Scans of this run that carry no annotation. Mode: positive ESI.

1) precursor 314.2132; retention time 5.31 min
312.233 100
175.063 79
176.067 44
186.055 34
170.099 34
188.078 31
173.077 30
184.079 29
147.065 29
172.077 26
159.068 24
146.062 23
198.086 19
189.073 18
245.110 18
212.111 15
133.045 14
187.058 14
231.095 14
143.088 14
155.071 13
192.072 12

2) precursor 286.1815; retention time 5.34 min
286.184 100
175.064 61
186.055 60
200.074 10
174.053 10
159.067 9
147.067 8
284.335 8
198.090 7
188.075 7
244.182 7
189.083 7
120.048 6
146.058 6
160.068 6
190.088 5
176.073 5
85.101 5
164.064 5
202.091 5
231.036 5
158.065 5

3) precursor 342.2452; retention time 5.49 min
342.246 100
340.252 27
184.073 15
188.073 14
123.120 12
175.064 11
176.067 11
146.061 11
160.077 8
199.098 8
215.082 8
339.250 8
258.143 8
271.188 8
214.092 7
174.058 6
147.049 6
260.175 6
158.070 6
202.084 6
105.031 5
212.101 5

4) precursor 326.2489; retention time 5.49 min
326.249 100
184.076 21
185.084 12
186.092 11
172.083 8
159.070 7
199.099 4
146.023 4
153.006 4
188.073 4
173.077 4
200.134 4
133.043 3
324.276 3
174.068 3
202.093 3
179.023 3
203.073 3
291.163 3
194.064 3
158.062 3
195.078 3

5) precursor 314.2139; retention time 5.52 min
314.217 100
186.056 33
146.061 28
175.065 27
172.080 13
174.061 12
214.074 11
188.071 10
202.094 9
189.079 9
272.197 9
176.064 8
300.173 8
201.037 7
209.113 7
216.095 7
269.208 7
187.112 6
200.105 6
204.192 6
177.066 5
191.048 5

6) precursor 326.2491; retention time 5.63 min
326.248 100
159.069 43
172.074 28
184.077 20
185.084 12
160.072 11
214.124 7
186.091 7
168.082 6
227.091 5
160.008 5
173.081 4
174.035 4
270.182 4
146.081 3
195.096 3
229.132 3
190.034 3
198.095 3
254.185 3
255.134 3
324.221 3

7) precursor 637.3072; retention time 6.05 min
581.243 100
393.082 51
582.245 21
227.051 19
525.174 19
337.027 12
340.224 9
436.212 8
175.019 7
527.161 7
186.024 7
394.088 7
520.886 7
372.256 6

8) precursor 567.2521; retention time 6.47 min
265.251 100
368.354 59
294.065 52
247.242 41
167.139 29
191.183 26
213.180 23
177.162 22
285.300 21
97.067 19
284.292 19
111.114 18
369.362 18
149.130 17
107.075 15
295.058 14
283.150 14
199.042 13
284.103 13
173.077 12
251.034 12
529.497 12

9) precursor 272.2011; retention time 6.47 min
272.201 100
159.063 39
270.194 36
184.075 21
172.072 20
185.082 14
168.078 11
160.071 10
249.128 9
252.156 9
148.071 9
175.062 8
158.054 7
199.096 6
214.130 6

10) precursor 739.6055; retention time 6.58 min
381.299 100
382.299 59
383.278 16
315.234 11
300.714 8
286.170 7
440.230 7
621.302 7
295.081 7
381.170 7
317.081 6
76.075 5
578.129 5
495.057 5
226.966 4
381.041 4
158.969 4
385.233 4

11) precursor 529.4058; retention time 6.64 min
529.410 100
527.315 8
313.708 8
270.978 6
394.294 6
251.114 6
272.197 5
256.190 5
270.202 5

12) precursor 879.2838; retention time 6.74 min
471.100 100
473.099 41
172.113 33
472.102 18
217.102 9
116.053 6
474.111 5
288.039 3
475.099 3
286.031 3
173.118 2
218.111 2
143.018 2
852.844 2
268.021 2
270.036 2
287.032 1
519.154 1
421.165 1
219.162 1
380.181 1
256.801 1

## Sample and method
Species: Pseudomonas aeruginosa
Mass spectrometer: microTOF LC
Genotype: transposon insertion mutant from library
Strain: PA14
Extract: ethyl acetate/methanol
Title: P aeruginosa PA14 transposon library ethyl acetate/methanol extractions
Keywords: proteomics
